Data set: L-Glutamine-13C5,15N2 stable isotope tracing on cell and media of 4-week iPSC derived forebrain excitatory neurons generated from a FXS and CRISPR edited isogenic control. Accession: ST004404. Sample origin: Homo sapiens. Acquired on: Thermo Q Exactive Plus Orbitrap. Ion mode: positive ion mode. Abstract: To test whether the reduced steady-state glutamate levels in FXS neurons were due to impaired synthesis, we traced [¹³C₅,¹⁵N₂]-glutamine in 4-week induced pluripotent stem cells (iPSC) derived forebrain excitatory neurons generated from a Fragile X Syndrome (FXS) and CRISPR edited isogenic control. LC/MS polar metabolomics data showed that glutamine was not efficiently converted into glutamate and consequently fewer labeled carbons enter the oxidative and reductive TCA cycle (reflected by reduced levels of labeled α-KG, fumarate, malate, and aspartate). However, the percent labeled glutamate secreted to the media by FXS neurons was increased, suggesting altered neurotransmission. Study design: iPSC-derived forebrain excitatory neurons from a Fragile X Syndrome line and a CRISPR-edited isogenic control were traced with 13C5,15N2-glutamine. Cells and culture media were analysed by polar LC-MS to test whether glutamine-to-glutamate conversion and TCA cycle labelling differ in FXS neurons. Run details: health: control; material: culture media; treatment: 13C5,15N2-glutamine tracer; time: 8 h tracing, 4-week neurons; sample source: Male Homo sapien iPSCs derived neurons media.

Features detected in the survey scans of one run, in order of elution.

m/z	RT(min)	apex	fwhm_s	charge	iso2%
214.216	13.66	2.9e4	12	-	-
217.950	13.69	9.9e4	186	-	-
292.908	13.69	3.4e4	9	-	-
133.105	13.69	3.4e4	29	-	-
239.932	13.71	6.0e4	196	-	-
185.165	13.71	3.8e4	13	-	-
127.123	13.71	3.4e4	16	-	-
222.149	13.71	3.3e4	33	-	-
134.073	13.71	3.2e4	15	-	-
171.076	13.71	3.1e4	16	-	-
264.889	13.71	3.0e4	19	-	-
173.117	13.71	3.0e4	13	-	-
187.144	13.76	4.3e4	81	-	-
232.170	13.76	4.2e4	22	-	-
172.146	13.76	3.9e4	6	-	-
217.191	13.76	3.5e4	16	-	-
183.113	13.76	3.0e4	15	-	-
284.889	13.78	4.5e4	74	-	-
301.932	13.78	4.4e4	20	-	-
340.268	13.78	4.2e4	33	-	-
238.180	13.78	3.9e4	9	-	-
168.113	13.81	4.3e4	17	-	-
209.165	13.81	3.0e4	19	-	-
160.181	13.83	5.0e4	108	-	-
192.138	13.83	4.0e4	68	-	-
164.093	13.83	3.9e4	35	-	-
213.148	13.83	3.6e4	28	-	-
196.126	13.86	4.0e4	45	-	-
96.958	13.86	3.8e4	29	-	-
158.986	13.88	4.3e4	28	-	-
365.207	13.88	3.7e4	22	-	-
234.149	13.88	3.6e4	33	-	-
219.989	13.91	5.2e4	12	-	-
244.033	13.91	4.4e4	71	-	-
199.015	13.91	3.8e4	19	-	-
126.103	13.91	2.9e4	12	-	-
72.083	13.93	6.6e4	16	-	-
326.280	13.93	4.0e4	38	-	-
174.149	13.93	3.8e4	15	-	-
227.164	13.93	3.7e4	20	-	-
107.086	13.93	3.0e4	10	-	-
173.092	13.95	3.9e4	22	-	-
292.908	13.95	3.7e4	16	-	-
192.102	13.95	3.5e4	44	-	-
164.921	13.95	3.1e4	19	-	-
212.128	13.95	3.1e4	7	-	-
145.108	13.98	1.2e5	26	-	-
302.196	13.98	6.5e4	60	-	-
202.886	13.98	4.2e4	28	-	-
212.085	13.98	3.9e4	32	-	-
264.889	13.98	3.6e4	7	-	-
213.094	13.98	3.1e4	6	-	-
266.080	13.98	2.6e4	10	-	-
260.072	14.00	4.0e4	36	-	-
301.932	14.00	3.4e4	12	-	-
150.027	14.03	5.0e4	87	-	-
126.078	14.03	2.9e4	6	-	-
314.269	14.05	4.1e4	34	-	-
76.040	14.05	3.2e4	28	-	-
159.100	14.08	4.2e4	57	-	-
194.154	14.08	3.9e4	38	-	-
351.937	14.08	3.8e4	19	-	-
429.279	14.08	3.8e4	12	-	-
204.123	14.08	3.4e4	12	-	-
452.880	14.10	4.1e4	25	-	-
198.149	14.10	3.6e4	13	-	-
160.901	14.10	3.1e4	10	-	-
186.149	14.12	4.5e4	67	-	-
340.268	14.12	4.4e4	17	-	-
238.180	14.12	3.5e4	20	-	-
160.116	14.15	4.6e4	54	-	-
180.138	14.17	4.7e4	25	-	-
206.190	14.17	4.6e4	13	-	-
197.092	14.17	3.8e4	42	-	-
216.159	14.20	3.3e4	19	-	-
175.090	14.20	3.2e4	12	-	-
88.073	14.22	5.5e4	45	-	-
454.870	14.22	4.3e4	32	-	-
140.021	14.22	3.3e4	16	-	-
251.201	14.22	3.2e4	16	-	-
290.269	14.24	4.9e4	68	-	-
71.069	14.24	3.7e4	26	-	-
301.932	14.24	3.6e4	26	-	-
185.165	14.24	3.5e4	20	-	-
182.081	14.24	3.2e4	13	-	-
96.958	14.27	5.2e4	49	-	-
97.065	14.27	4.1e4	68	-	-
251.160	14.27	3.6e4	14	-	-
168.069	14.29	6.3e4	35	-	-
162.113	14.29	4.5e4	59	-	-
297.242	14.29	4.5e4	110	-	-
203.184	14.29	3.6e4	13	-	-
178.086	14.32	6.0e4	99	-	-
105.070	14.32	4.2e4	49	-	-
119.040	14.32	4.1e4	40	-	-
212.085	14.32	3.9e4	23	-	-
124.004	14.32	3.9e4	14	-	-
213.148	14.32	3.2e4	23	-	-
185.128	14.32	3.2e4	30	-	-
258.243	14.32	2.9e4	10	-	-
106.053	14.34	4.3e4	55	-	-
119.090	14.34	3.7e4	20	-	-
211.097	14.34	3.4e4	6	-	-
219.983	14.34	3.4e4	14	-	-
326.280	14.34	3.3e4	22	-	-
429.278	14.36	3.9e4	7	-	-
159.157	14.36	3.3e4	25	-	-
400.244	14.39	5.3e4	145	-	-
202.144	14.39	3.7e4	13	-	-
198.128	14.39	3.7e4	14	-	-
309.227	14.41	5.2e4	145	-	-
235.181	14.41	4.7e4	78	-	-
340.884	14.41	4.5e4	20	-	-
182.118	14.41	4.3e4	30	-	-
290.269	14.41	3.3e4	6	-	-
242.907	14.44	9.6e4	178	-	-
212.212	14.44	4.6e4	67	-	-
351.937	14.44	4.4e4	16	-	-
184.108	14.44	4.1e4	10	-	-
292.908	14.44	4.0e4	27	-	-
232.170	14.44	3.8e4	26	-	-
311.269	14.44	3.8e4	30	-	-
180.113	14.44	3.5e4	16	-	-
75.094	14.46	5.3e4	112	-	-
133.105	14.46	3.0e4	16	-	-
122.060	14.49	5.0e4	55	-	-
340.268	14.49	4.7e4	13	-	-
200.165	14.49	4.3e4	94	-	-
226.180	14.49	4.3e4	13	-	-
168.066	14.49	4.1e4	26	-	-
398.265	14.49	3.9e4	12	-	-
187.945	14.49	3.7e4	17	-	-
112.040	14.49	3.7e4	6	-	-
241.179	14.49	3.7e4	9	-	-
183.102	14.49	3.7e4	42	-	-
192.138	14.49	3.5e4	9	-	-
139.062	14.49	2.7e4	13	-	-
157.989	14.51	4.8e4	189	-	-
116.082	14.51	3.9e4	19	-	-
238.180	14.51	3.9e4	25	-	-
227.164	14.51	2.9e4	10	-	-
383.217	14.53	5.1e4	136	-	-
133.101	14.56	5.3e4	117	-	-
173.092	14.56	4.1e4	58	-	-
209.190	14.56	3.9e4	51	-	-
212.106	14.56	3.9e4	26	-	-
198.149	14.56	3.4e4	9	-	-
274.994	14.58	3.8e4	33	-	-
200.201	14.58	3.4e4	61	-	-
377.926	14.58	3.3e4	12	-	-
160.901	14.58	3.2e4	14	-	-
200.128	14.61	4.3e4	51	-	-
124.041	14.63	2.2e5	314	-	-
165.071	14.63	7.1e4	91	-	-
137.984	14.65	1.5e5	192	-	-
161.092	14.65	3.5e4	16	-	-
174.149	14.65	3.3e4	13	-	-
199.015	14.65	3.0e4	22	-	-
201.160	14.68	5.3e4	29	-	-
326.280	14.68	3.9e4	12	-	-
135.081	14.70	4.6e4	84	-	-
106.053	14.70	4.5e4	20	-	-
206.190	14.70	4.5e4	42	-	-
290.269	14.70	3.4e4	10	-	-
151.112	14.70	2.9e4	10	-	-
195.974	14.73	5.9e4	99	-	-
221.074	14.73	5.7e4	42	-	-
454.869	14.73	4.9e4	52	-	-
244.033	14.73	3.7e4	13	-	-
127.062	14.75	4.6e4	35	-	-
212.165	14.75	4.5e4	53	-	-
117.139	14.75	4.1e4	16	-	-
186.149	14.75	3.9e4	17	-	-
184.108	14.75	3.9e4	13	-	-
311.269	14.75	3.3e4	10	-	-
160.116	14.77	4.5e4	30	-	-
159.100	14.77	3.7e4	30	-	-
181.031	14.80	7.4e4	186	-	-
172.146	14.80	4.6e4	29	-	-
112.040	14.80	4.3e4	40	-	-
189.113	14.80	3.1e4	22	-	-
302.966	14.80	2.9e4	17	-	-
216.123	14.82	5.2e4	113	-	-
115.076	14.82	5.0e4	19	-	-
108.045	14.82	4.9e4	78	-	-
199.170	14.82	3.2e4	9	-	-
388.181	14.85	4.2e4	12	-	-
213.149	14.85	3.6e4	12	-	-
192.138	14.87	4.1e4	14	-	-
194.154	14.92	4.9e4	46	-	-
310.216	14.92	3.9e4	22	-	-
186.124	14.92	3.8e4	10	-	-
128.090	14.92	3.7e4	22	-	-
226.180	14.92	3.7e4	19	-	-
266.080	14.94	3.9e4	16	-	-
235.180	14.94	3.8e4	17	-	-
351.937	14.97	5.7e4	83	-	-
274.994	14.97	4.9e4	30	-	-
174.149	14.97	3.8e4	7	-	-
130.050	14.97	3.8e4	19	-	-
